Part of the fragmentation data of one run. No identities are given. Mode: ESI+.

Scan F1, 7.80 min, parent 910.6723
Peak m/z	Abundance
117.0913	33
173.1539	36
175.1408	21
232.1991	47
327.2144	18
405.3086	21
553.2888	19
889.6813	20
893.9633	19
906.6968	100
907.7017	39
907.7814	21
908.5858	20
908.6937	20

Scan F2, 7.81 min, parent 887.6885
Peak m/z	Abundance
115.1104	31
117.0896	7
159.1389	6
173.1530	100
174.1564	12
175.1346	9
231.1948	58
232.1974	12
233.1731	13
243.1736	6
289.2369	17
291.2124	8
309.2302	7
347.2793	15

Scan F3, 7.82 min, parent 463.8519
Peak m/z	Abundance
115.1110	36
117.0924	13
173.1528	65
214.1531	32
243.1747	42
272.1981	20
301.2198	13
383.3087	15
452.8503	53
453.3488	16
453.8503	17
455.3264	100
455.8289	69
456.3308	32

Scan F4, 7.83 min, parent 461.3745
Peak m/z	Abundance
115.1110	32
173.1523	40
214.1549	27
231.1938	12
233.1747	11
243.1752	14
301.2163	13
383.3142	23
452.8488	53
453.3491	37
453.8564	12
455.3257	100
455.8284	30
456.3315	10

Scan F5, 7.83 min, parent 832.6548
Peak m/z	Abundance
115.1102	42
117.0901	33
173.1532	100
174.1563	19
175.1332	23
214.1563	27
231.1956	28
233.1761	29
269.7162	40
289.2379	20
298.7410	22
347.2754	18
405.3204	17
463.3637	17

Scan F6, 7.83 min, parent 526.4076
Peak m/z	Abundance
246.1412	23
255.2285	24
339.2813	26
384.2369	29
393.2454	31
395.2135	26
508.4373	22
517.8839	100
518.3888	58
518.8779	21
523.3560	47
524.3528	31
524.4138	39
524.4483	28

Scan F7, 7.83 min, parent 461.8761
Peak m/z	Abundance
115.1107	37
173.1529	67
214.1547	48
231.1958	24
243.1738	42
269.7192	19
272.1940	25
301.2158	25
383.3112	19
452.8495	72
453.3490	54
455.3263	100
455.8273	50
456.3304	27

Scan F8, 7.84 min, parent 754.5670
Peak m/z	Abundance
115.1106	13
117.0907	6
173.1542	14
174.1566	4
184.0729	5
231.1954	8
233.1742	4
327.7596	6
371.2350	4
743.0634	4
743.5632	5
751.5726	82
752.0742	100
752.5746	53

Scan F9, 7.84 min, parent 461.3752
Peak m/z	Abundance
115.1116	18
173.1533	38
185.1339	14
214.1549	18
231.1944	16
243.1757	28
272.1949	18
301.2189	10
383.3112	26
452.8502	70
453.3510	34
453.8502	15
455.3274	100
455.8290	39

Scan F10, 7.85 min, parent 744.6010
Peak m/z	Abundance
115.1111	28
173.1535	100
175.1318	29
214.1550	44
231.1950	34
233.1740	35
241.1980	23
243.1755	25
269.7179	21
270.2217	21
298.7386	24
313.3122	28
727.5550	63
728.5615	32

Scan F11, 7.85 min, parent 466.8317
Peak m/z	Abundance
115.1101	34
173.1525	71
185.1335	21
214.1546	60
231.1976	21
243.1730	48
272.1921	30
455.3250	100
455.8311	70
456.3295	33
456.8328	27
463.8394	86
464.3412	65
464.8427	51

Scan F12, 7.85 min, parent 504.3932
Peak m/z	Abundance
109.1052	13
133.0820	21
177.1125	17
265.1594	13
354.7802	24
373.2209	15
487.8561	24
495.8670	100
496.3755	56
496.8668	33
498.3417	45
498.8452	18
499.3577	16
502.2475	14

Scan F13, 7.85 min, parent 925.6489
Peak m/z	Abundance
117.0924	7
229.9209	8
247.9307	7
319.9334	13
321.9270	8
433.9441	6
453.9498	8
545.9520	10
565.9658	6
677.9758	12
789.9882	18
922.0087	100
923.0119	48
924.0187	8

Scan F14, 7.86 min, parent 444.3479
Peak m/z	Abundance
115.1121	37
117.0903	88
173.1536	67
174.1558	13
175.1327	88
176.1365	16
203.1629	15
233.1746	100
234.1761	13
291.2153	47
349.2567	24
361.3286	11
362.3304	9
407.3003	13

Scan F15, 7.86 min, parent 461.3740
Peak m/z	Abundance
115.1114	28
173.1528	59
185.1336	16
214.1550	32
231.1955	26
243.1757	22
272.1954	17
301.2166	17
383.3136	39
452.8497	69
453.3514	47
453.8497	12
455.3277	100
455.8304	32

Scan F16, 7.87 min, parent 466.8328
Peak m/z	Abundance
115.1110	31
173.1541	83
185.1330	45
214.1541	55
231.1932	34
243.1739	50
272.1945	52
455.3279	100
455.8293	97
456.3311	25
456.8281	21
463.8408	77
464.3415	79
464.8424	28

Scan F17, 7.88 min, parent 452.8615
Peak m/z	Abundance
115.1115	52
117.0908	42
173.1536	100
174.1564	11
175.1327	16
185.1340	20
214.1542	40
231.1949	40
233.1743	29
243.1747	26
269.7206	30
289.2373	22
298.7394	17
405.3190	15

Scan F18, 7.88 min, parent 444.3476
Peak m/z	Abundance
115.1117	50
117.0916	94
173.1530	80
175.1323	72
176.1352	14
231.1966	26
233.1736	100
234.1770	21
291.2155	39
349.2582	32
361.3313	15
362.3306	18
407.2962	14
425.3045	20

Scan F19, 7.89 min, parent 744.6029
Peak m/z	Abundance
115.1118	39
117.0902	30
173.1538	100
175.1344	37
214.1537	33
231.1949	66
232.1967	31
233.1741	49
243.1757	38
269.7171	43
272.1935	44
289.2372	50
298.7394	41
727.5552	40

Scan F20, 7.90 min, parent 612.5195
Peak m/z	Abundance
117.0918	7
133.0849	18
173.1526	8
177.1110	8
221.1379	9
225.2588	9
313.3130	17
357.3410	7
371.2308	18
507.4277	8
595.4761	100
596.4809	46
597.4898	8
610.5857	8

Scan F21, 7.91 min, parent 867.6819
Peak m/z	Abundance
115.0759	17
115.1103	27
117.0888	24
145.1237	12
173.1537	44
174.1537	20
175.1304	14
231.1935	42
233.1768	20
480.3716	12
543.1252	12
863.6078	100
864.6100	82
865.6078	64

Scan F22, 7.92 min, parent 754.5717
Peak m/z	Abundance
115.1117	10
117.0904	10
173.1528	15
184.0737	4
231.1952	5
233.1743	5
429.2826	3
743.0627	6
743.5659	4
744.0659	5
745.5437	2
751.5730	75
752.0738	100
752.5778	34

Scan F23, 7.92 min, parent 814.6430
Peak m/z	Abundance
95.0866	23
246.1445	29
285.2528	23
327.7575	23
337.3180	23
365.1534	24
388.2765	31
445.3320	23
586.7912	28
753.6078	24
797.6010	100
798.6023	48
799.6005	37
812.5903	30

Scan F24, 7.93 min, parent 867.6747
Peak m/z	Abundance
115.1114	50
117.0910	33
159.1417	27
173.1534	66
175.1331	21
231.1937	41
232.1973	24
233.1765	45
429.2907	17
859.0958	19
859.1541	16
863.6132	59
864.6122	100
865.6080	25

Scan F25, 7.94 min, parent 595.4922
Peak m/z	Abundance
133.0842	82
161.1176	22
177.1117	100
178.1139	21
221.1383	51
269.2834	37
313.3102	37
314.3126	24
327.1971	38
357.3407	42
371.2267	41
463.4083	20
507.4271	21
552.4443	22

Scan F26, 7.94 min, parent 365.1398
Peak m/z	Abundance
105.0738	6
107.0846	5
115.0516	4
128.0562	4
133.1007	5
145.0991	5
149.0150	4
150.1384	5
227.1703	5
238.1259	6
252.8774	5
255.2128	6
261.2574	5
365.1356	100

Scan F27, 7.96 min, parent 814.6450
Peak m/z	Abundance
133.0842	72
165.0928	64
177.1135	64
184.8859	67
242.1588	83
244.1833	61
258.0474	61
290.2339	64
304.2210	72
563.8971	64
623.7153	64
797.5845	100
798.6068	72
813.0982	89

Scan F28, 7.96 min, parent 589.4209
Peak m/z	Abundance
108.0868	51
117.0921	100
157.1216	57
173.1552	83
175.1292	62
214.1474	51
230.0411	51
244.1864	55
261.1353	51
291.2181	77
312.2068	57
487.3258	51
527.7510	51
549.8925	51

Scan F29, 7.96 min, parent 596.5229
Peak m/z	Abundance
97.0997	43
175.1341	52
177.1135	100
185.1320	43
228.2024	46
278.8289	44
281.2343	44
300.8494	46
310.1866	50
331.2354	46
347.2785	44
357.3464	56
505.3089	46
593.4899	54

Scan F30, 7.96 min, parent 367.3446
Peak m/z	Abundance
105.0697	9
119.0827	6
129.9870	6
131.0864	8
149.0248	7
156.0991	6
184.0744	13
233.2273	6
243.0910	7
264.2901	6
294.8790	7
365.1344	100
365.1956	6

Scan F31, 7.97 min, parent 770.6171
Peak m/z	Abundance
126.1019	26
133.0871	48
161.1142	29
166.1239	22
177.1119	41
309.1908	26
445.8188	22
735.5483	27
753.5728	100
754.5778	67
755.5814	30
767.5039	23
768.1737	22
768.5886	29

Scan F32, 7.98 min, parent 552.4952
Peak m/z	Abundance
115.1120	21
117.0899	31
133.0863	60
177.1125	45
203.1668	25
215.1411	24
233.1759	32
283.1747	43
284.1790	35
313.3062	34
327.2019	64
427.3412	29
507.4245	100
508.4294	23

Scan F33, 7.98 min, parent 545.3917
Peak m/z	Abundance
117.0901	74
157.1217	95
171.1401	55
177.1181	62
206.1399	100
211.2050	55
225.1911	55
235.1570	57
265.1895	55
429.2744	55
463.2844	71
528.3526	60
535.9078	55
543.2220	95

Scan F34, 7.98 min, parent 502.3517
Peak m/z	Abundance
133.0848	11
141.1165	4
172.0960	5
195.1213	14
223.1431	4
227.1225	4
317.1585	4
340.7371	4
405.3565	100
406.3587	34
407.3652	6
408.3725	4
422.3806	6
502.3572	11

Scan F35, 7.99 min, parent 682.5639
Peak m/z	Abundance
133.0854	24
177.1120	31
221.1364	17
251.1857	9
301.9125	10
309.1940	13
339.3304	16
365.1437	15
383.3434	10
484.3254	9
577.4588	9
665.5180	100
666.5209	26
667.5267	23

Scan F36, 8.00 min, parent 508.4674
Peak m/z	Abundance
125.1326	10
133.0844	30
177.1108	11
194.1028	8
221.1394	8
283.1750	21
313.3090	14
388.2843	8
419.3628	8
427.3385	100
428.3422	49
463.3979	64
464.4004	8
467.7927	8

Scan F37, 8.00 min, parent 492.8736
Peak m/z	Abundance
115.1104	34
117.0907	36
173.1532	61
175.1289	35
231.1925	38
243.1734	63
269.7190	46
481.8705	67
482.3751	66
482.8741	32
484.3479	100
484.8479	64
485.3494	34
490.3863	55

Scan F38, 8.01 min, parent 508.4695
Peak m/z	Abundance
119.0870	4
133.0867	8
239.1463	10
244.1709	5
245.1629	6
321.1078	5
396.8161	5
427.3369	100
428.3381	15
429.3435	9
435.2697	4
463.3985	29
464.4006	9
485.8158	6

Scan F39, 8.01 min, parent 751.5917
Peak m/z	Abundance
108.0868	20
115.1105	92
117.0915	92
173.1535	100
231.1940	49
233.1723	28
289.2330	26
298.7367	19
371.2473	30
407.2949	21
427.2944	23
743.0582	58
743.5639	34
744.0596	21

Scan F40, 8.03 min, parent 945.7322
Peak m/z	Abundance
115.1113	25
117.0906	10
173.1539	100
174.1571	23
175.1338	9
231.1952	75
232.1983	11
233.1741	14
249.2045	7
289.2364	27
290.2400	7
291.2176	10
309.2281	6
347.2801	12

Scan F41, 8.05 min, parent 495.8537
Peak m/z	Abundance
115.1116	25
173.1529	35
214.1545	34
231.1954	13
243.1756	37
272.1967	19
272.6989	16
301.2195	19
484.3484	85
484.8491	52
485.3516	22
492.8613	100
493.3638	95
493.8625	28

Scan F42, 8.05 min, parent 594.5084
Peak m/z	Abundance
117.0886	8
125.1333	6
133.0850	21
145.1237	6
189.0069	9
284.1824	9
327.1996	18
339.3236	11
370.2619	6
383.3528	8
489.4116	12
577.4658	100
578.4686	34
579.4741	23

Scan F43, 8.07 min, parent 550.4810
Peak m/z	Abundance
109.1021	10
117.0923	7
133.0829	10
175.1335	8
177.1122	8
221.1375	6
283.1737	31
284.1808	7
339.3224	9
471.3649	41
472.3700	6
533.4397	100
534.4499	26
535.4493	7

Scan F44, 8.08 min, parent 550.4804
Peak m/z	Abundance
133.0840	15
177.1123	15
195.1207	9
239.1478	6
283.1718	21
339.3226	9
450.3810	9
471.3660	42
472.3741	9
473.3686	7
533.4433	100
534.4418	33
535.4448	11
536.4556	6

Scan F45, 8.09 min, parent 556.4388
Peak m/z	Abundance
101.0975	54
117.0925	54
118.0933	66
133.0880	61
173.1548	95
174.1470	54
285.2966	63
306.2600	56
309.2805	56
349.2538	56
377.7673	56
473.3744	100
492.3329	59
531.3931	56

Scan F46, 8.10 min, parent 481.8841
Peak m/z	Abundance
115.1119	36
117.0904	19
173.1530	100
175.1324	15
214.1539	22
231.1948	37
233.1755	20
243.1756	15
269.7188	20
270.2206	11
272.1969	13
289.2372	18
298.7383	17
347.2769	14

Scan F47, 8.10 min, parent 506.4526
Peak m/z	Abundance
125.1370	5
133.0829	11
134.0829	5
177.1120	10
207.2164	5
221.1392	6
233.1757	7
239.1482	22
489.4133	100
490.4182	35
491.4160	9
503.3304	14
503.8273	6
506.4456	16

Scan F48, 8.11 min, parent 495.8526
Peak m/z	Abundance
115.1116	17
173.1536	37
185.1335	16
214.1539	37
231.1948	14
243.1743	27
272.1955	28
301.2195	22
484.3467	81
484.8512	75
485.3510	22
492.8616	89
493.3630	100
493.8651	31

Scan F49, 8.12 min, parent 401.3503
Peak m/z	Abundance
105.0697	62
119.0837	54
129.0728	73
162.0972	57
175.1104	62
183.1140	73
184.8885	57
208.9428	70
211.1500	65
291.2680	100
383.3439	76
384.3374	78
398.3184	57
399.3106	57

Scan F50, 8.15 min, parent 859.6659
Peak m/z	Abundance
115.1105	48
117.0898	27
159.1387	23
173.1522	100
174.1580	18
231.1954	84
233.1752	42
269.7151	30
289.2374	42
299.2392	18
347.2784	24
356.7772	20
415.3349	22
443.8406	23

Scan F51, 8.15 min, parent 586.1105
Peak m/z	Abundance
101.0954	40
173.1539	45
175.1333	32
214.1530	35
231.1934	42
510.4362	39
578.7756	34
579.1033	38
580.4243	52
580.7526	100
582.1096	30
582.4042	33
582.7474	36
584.4464	48

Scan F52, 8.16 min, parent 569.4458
Peak m/z	Abundance
117.0909	44
145.1213	19
157.1230	34
173.1522	29
175.1331	35
231.1923	32
233.1719	33
560.9178	62
561.4163	100
561.9222	26
563.3975	30
563.8953	19
566.7214	18
567.0985	19

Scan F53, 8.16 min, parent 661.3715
Peak m/z	Abundance
175.1336	58
186.1333	42
214.1652	51
233.1746	100
239.0841	54
301.2104	64
330.2389	56
497.3824	46
541.4006	72
557.3937	46
581.4122	67
658.5244	42
659.4622	48
659.6003	48

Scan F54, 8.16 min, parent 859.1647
Peak m/z	Abundance
115.1119	42
117.0904	28
173.1540	100
175.1300	15
231.1933	61
232.1988	30
233.1742	23
289.2365	25
291.2147	18
298.7389	29
327.7592	17
348.2798	14
405.3214	16
407.2933	19

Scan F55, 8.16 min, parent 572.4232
Peak m/z	Abundance
117.0901	31
157.1220	27
173.1509	31
175.1329	30
233.1716	50
264.1802	25
320.2426	25
560.9203	29
561.4160	56
561.9136	31
563.3907	40
569.4283	71
569.9316	100
570.4315	61

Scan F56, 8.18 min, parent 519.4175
Peak m/z	Abundance
115.1109	14
117.0912	25
173.1515	67
233.1749	21
241.1983	16
269.7144	32
272.1998	34
298.7379	33
301.2128	18
356.7763	15
510.8929	100
511.3902	91
511.8925	21
513.3700	56

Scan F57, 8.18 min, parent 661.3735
Peak m/z	Abundance
133.0865	30
239.0859	37
243.1751	23
272.1923	24
283.1746	27
360.9219	23
400.3207	30
541.4031	100
542.4107	44
650.9655	35
651.4726	23
653.9488	24
659.4795	65
659.6163	32

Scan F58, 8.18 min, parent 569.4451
Peak m/z	Abundance
157.1218	57
173.1506	42
175.1318	97
203.1634	40
215.1617	39
232.1902	35
233.1761	90
269.7163	49
560.9187	100
561.4204	89
561.9225	52
562.7254	55
563.3939	52
563.8870	44

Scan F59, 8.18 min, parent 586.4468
Peak m/z	Abundance
173.1511	64
175.1329	37
214.1540	35
233.1734	36
298.7366	68
510.4340	35
578.7728	100
579.1085	46
579.7773	44
580.4265	46
580.7549	34
581.4305	59
584.4487	84
584.7792	68

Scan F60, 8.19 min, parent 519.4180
Peak m/z	Abundance
115.1111	21
117.0909	16
173.1539	41
214.1529	16
231.1958	27
241.1975	12
269.7157	28
272.1969	14
298.7401	13
510.8908	100
511.3929	93
511.8932	28
513.3710	35
513.8720	13

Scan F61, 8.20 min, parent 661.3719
Peak m/z	Abundance
117.0901	23
142.9378	23
177.1119	17
195.0605	17
233.1749	18
239.0860	20
243.1768	25
298.7368	23
541.4047	100
542.4078	24
581.3961	21
582.4197	19
582.5040	18
650.9636	19

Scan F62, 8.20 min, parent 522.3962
Peak m/z	Abundance
115.1122	36
117.0913	17
173.1530	47
231.1965	22
243.1750	23
510.8903	100
511.3938	80
511.8934	39
513.3687	75
513.8703	49
514.3712	35
519.4023	58
519.9057	72
520.4047	18

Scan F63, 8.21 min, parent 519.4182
Peak m/z	Abundance
115.1117	12
173.1518	41
214.1539	8
231.1949	14
269.7187	12
298.7386	13
327.7618	11
510.8921	100
511.3925	52
511.8940	16
512.3981	8
513.3683	29
513.8705	23
514.3738	9

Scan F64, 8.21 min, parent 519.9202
Peak m/z	Abundance
115.1111	15
117.0903	13
173.1528	45
214.1535	9
231.1946	17
269.7194	25
272.1957	12
289.2357	10
298.7383	10
510.8923	100
511.3932	69
511.8944	19
513.3692	44
513.8702	17

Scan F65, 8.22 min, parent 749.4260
Peak m/z	Abundance
115.1118	18
117.0910	38
173.1526	100
175.1308	30
214.1532	21
231.1962	46
269.7178	43
289.2366	32
327.7631	23
347.2770	18
357.2785	16
629.4636	32
630.4624	21
743.5569	23

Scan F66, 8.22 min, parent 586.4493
Peak m/z	Abundance
117.0907	71
173.1525	37
175.1326	46
233.1707	82
298.7422	43
400.2946	32
578.7704	46
579.1058	57
579.4443	56
580.4202	100
580.7579	79
581.0936	41
584.4506	87
584.7783	62

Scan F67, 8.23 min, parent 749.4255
Peak m/z	Abundance
115.1117	22
117.0916	26
173.1536	100
184.0733	20
185.1347	17
214.1566	24
231.1946	34
233.1741	22
241.2018	17
269.7168	41
289.2394	16
298.7372	25
629.4592	48
630.4639	24

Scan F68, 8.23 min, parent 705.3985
Peak m/z	Abundance
175.1328	58
184.0728	80
195.0623	34
233.1741	36
239.0863	41
244.1657	34
325.2179	41
342.9130	31
365.1374	53
447.2949	39
505.3353	28
525.3376	37
585.4321	100
621.4118	89

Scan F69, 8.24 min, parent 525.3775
Peak m/z	Abundance
115.1117	16
173.1528	26
214.1539	14
231.1953	10
243.1753	12
272.1956	13
513.3693	23
513.8715	43
514.3715	32
514.8712	10
521.8820	53
522.3846	100
522.8839	67
523.3870	17

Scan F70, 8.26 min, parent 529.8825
Peak m/z	Abundance
173.1529	33
191.0184	13
233.0466	13
247.0481	19
280.1848	21
433.4796	14
484.3646	17
521.3549	100
521.8615	73
522.3597	30
522.8570	20
523.3516	35
526.3597	21
526.8755	20

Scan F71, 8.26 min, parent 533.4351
Peak m/z	Abundance
173.1551	73
247.0506	32
253.0545	40
280.6944	25
309.2035	34
502.8762	24
522.3514	43
524.9046	47
525.4149	39
529.8687	25
530.3663	100
530.8373	76
531.3382	67
531.8395	64

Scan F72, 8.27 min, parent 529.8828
Peak m/z	Abundance
117.0893	15
173.1532	25
191.0241	18
231.1920	26
247.0419	13
305.0891	18
365.1456	14
405.3176	12
423.1735	17
521.3530	100
521.8567	31
522.8532	22
524.9023	14
526.3647	17

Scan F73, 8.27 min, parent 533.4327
Peak m/z	Abundance
173.1498	32
174.1553	24
231.1938	45
481.2304	30
521.3505	25
521.8558	51
522.8481	40
524.9077	44
525.4009	85
529.8702	26
530.3486	88
530.8519	53
531.3404	100
531.8468	29

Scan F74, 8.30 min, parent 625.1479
Peak m/z	Abundance
117.0901	27
173.1547	33
231.1928	18
233.1744	31
269.7136	17
340.9278	17
617.4691	24
617.8037	38
618.1392	37
618.4704	32
619.1160	37
619.4521	37
623.1434	89
623.4807	100

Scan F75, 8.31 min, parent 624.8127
Peak m/z	Abundance
117.0911	38
173.1514	48
231.1940	48
233.1736	36
234.1797	32
269.7203	37
617.4653	63
617.8013	45
618.1346	39
618.4754	37
619.1201	46
619.4509	50
619.7941	39
623.1436	100

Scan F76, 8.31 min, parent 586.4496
Peak m/z	Abundance
115.1119	67
117.0882	32
173.1522	39
231.1943	34
233.1720	45
298.7385	53
327.7589	34
578.7750	55
579.1046	57
580.4198	97
580.7595	100
581.0946	47
584.4477	48
584.7846	37

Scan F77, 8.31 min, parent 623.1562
Peak m/z	Abundance
115.1110	64
117.0896	50
118.0916	32
175.1316	29
231.1955	35
272.1958	39
327.7581	30
371.2402	37
617.4658	80
617.8027	100
618.1403	72
619.1170	34
619.4538	62
619.7839	38

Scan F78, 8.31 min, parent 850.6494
Peak m/z	Abundance
117.0897	36
159.1384	21
173.1532	100
175.1319	23
231.1945	67
232.1998	22
233.1747	21
249.2058	20
289.2353	29
291.2110	20
309.2770	32
347.2795	25
405.3194	21
407.3013	29

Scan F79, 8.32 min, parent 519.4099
Peak m/z	Abundance
115.1109	13
173.1534	31
231.1945	11
233.1737	8
243.1750	9
269.7191	12
298.7399	9
301.2179	8
510.8910	100
511.3936	45
511.8940	15
513.3693	40
513.8702	17
519.4050	58

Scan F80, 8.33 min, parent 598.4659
Peak m/z	Abundance
157.1219	91
215.1604	79
231.1952	34
290.7216	58
291.2180	39
309.2259	38
338.3043	37
581.5369	50
589.9398	82
590.4363	63
590.9485	67
596.4711	41
596.5112	100
596.5903	75

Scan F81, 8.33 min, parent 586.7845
Peak m/z	Abundance
115.1119	42
117.0908	30
173.1541	49
233.1727	34
243.1760	35
578.7717	57
579.1067	70
580.4238	79
580.7561	100
581.0924	52
582.4120	42
584.4493	26
584.7811	52
585.1116	24

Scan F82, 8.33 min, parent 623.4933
Peak m/z	Abundance
173.1524	40
175.1321	39
231.1987	43
233.1742	49
243.1706	26
617.4651	97
617.8029	100
618.1422	72
618.4720	31
619.1248	59
619.4532	86
619.7883	91
620.4539	24
621.4290	40

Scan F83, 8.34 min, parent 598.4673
Peak m/z	Abundance
157.1221	42
216.1706	27
233.1729	25
290.7229	27
319.7445	30
589.9365	100
590.4401	54
590.9435	39
592.4144	32
592.9170	30
593.4290	24
596.0967	27
596.5112	39
596.5967	94

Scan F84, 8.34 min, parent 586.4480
Peak m/z	Abundance
117.0910	38
173.1529	35
233.1737	31
243.1757	34
578.7723	52
579.1068	60
579.4435	42
579.7784	34
580.4263	100
580.7599	76
581.0913	43
582.0818	29
584.4484	65
584.7850	57

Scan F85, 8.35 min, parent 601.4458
Peak m/z	Abundance
99.0785	20
117.0910	20
157.1219	21
233.1734	18
234.1744	15
274.0851	16
589.9357	45
590.4377	55
592.4152	19
598.4508	100
598.9520	57
599.4534	51
599.5496	15
599.6701	15

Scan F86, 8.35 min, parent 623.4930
Peak m/z	Abundance
115.1104	44
117.0919	34
173.1534	86
175.1334	45
233.1739	52
356.7772	29
617.4689	99
617.8034	100
618.1333	90
618.4697	40
619.1198	87
619.4486	74
619.7886	33
620.1223	33

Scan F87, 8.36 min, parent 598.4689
Peak m/z	Abundance
117.0894	30
157.1223	29
175.1327	14
215.1639	34
283.2682	14
310.3089	13
327.7575	14
589.9390	100
590.4373	82
590.9408	21
591.4406	13
592.4122	20
592.9191	19
596.5938	39

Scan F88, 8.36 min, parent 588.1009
Peak m/z	Abundance
117.0914	17
173.1517	24
175.1322	15
231.1951	14
233.1734	14
269.7184	15
272.7010	13
579.1082	18
580.4255	32
580.7598	41
581.0906	34
584.7841	32
586.1004	89
586.4337	100

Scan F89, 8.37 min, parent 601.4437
Peak m/z	Abundance
174.1386	14
175.1307	23
233.2120	13
264.1779	13
269.2399	22
293.7090	21
589.9399	24
590.4373	23
591.4375	36
592.4156	45
592.9337	23
598.4515	91
598.9528	100
599.4523	57

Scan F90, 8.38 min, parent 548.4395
Peak m/z	Abundance
115.1119	13
117.0903	10
173.1531	30
231.1956	17
241.2020	10
269.7189	27
298.7411	11
328.2603	14
539.9131	100
540.4133	59
540.9169	46
541.4199	12
542.3904	22
542.8882	15

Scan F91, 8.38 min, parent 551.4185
Peak m/z	Abundance
115.1108	14
173.1521	38
214.1555	19
231.1933	15
269.7210	28
539.9115	34
540.4138	58
540.9173	20
542.3934	25
542.8888	25
543.3945	22
548.4249	68
548.9270	100
549.4299	33

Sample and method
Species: Homo sapiens
Mass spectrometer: maXis
Material: skin swab
Project: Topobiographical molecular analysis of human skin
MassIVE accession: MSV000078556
